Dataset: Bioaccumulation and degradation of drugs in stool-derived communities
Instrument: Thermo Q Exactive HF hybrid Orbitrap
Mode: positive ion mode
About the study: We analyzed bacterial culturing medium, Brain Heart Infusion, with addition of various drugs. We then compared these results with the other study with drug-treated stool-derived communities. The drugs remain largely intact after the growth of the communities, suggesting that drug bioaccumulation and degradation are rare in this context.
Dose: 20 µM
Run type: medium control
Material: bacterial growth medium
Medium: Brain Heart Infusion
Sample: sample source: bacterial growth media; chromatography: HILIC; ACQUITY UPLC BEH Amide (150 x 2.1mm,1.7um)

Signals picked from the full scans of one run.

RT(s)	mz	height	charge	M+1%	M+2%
62	449.216	4.4e5	-	-	-
62	243.113	4.3e5	-	-	-
62	368.159	3.9e5	-	-	-
62	234.133	3.8e5	-	-	-
63	184.097	1.3e6	-	-	-
63	139.050	1.2e6	-	-	-
63	186.095	1.0e6	-	-	-
63	154.050	5.2e5	-	-	-
63	87.100	4.2e5	-	-	-
63	142.086	4.1e5	-	-	-
63	472.313	4.0e5	-	-	-
63	241.118	3.9e5	-	-	-
63	146.118	2.2e6	-	-	-
63	188.092	7.5e5	-	-	-
63	289.176	7.3e5	-	-	-
63	228.087	6.8e5	-	-	-
63	274.176	6.3e5	-	-	-
63	465.107	6.0e5	-	-	-
63	390.202	4.2e5	-	-	-
63	522.165	3.6e5	-	-	-
63	277.085	3.5e5	-	-	-
63	197.092	3.3e6	1	10	-
63	140.071	2.6e6	1	8	-
63	245.150	2.3e6	-	-	-
63	449.237	1.8e6	1	21	-
63	277.118	1.6e6	1	22	-
63	236.101	6.4e5	-	-	-
63	158.129	5.9e5	-	-	-
63	299.160	4.5e5	-	-	-
63	230.137	4.3e5	-	-	-
63	127.087	3.9e5	-	-	-
63	362.192	3.6e5	-	-	-
63	347.163	3.5e5	-	-	-
64	163.123	3.1e6	-	-	-
64	186.124	1.8e6	-	-	-
64	441.271	9.9e5	-	-	-
64	128.107	9.8e5	-	-	-
64	249.084	7.8e5	-	-	-
64	217.118	7.7e5	-	-	-
64	283.129	6.3e5	-	-	-
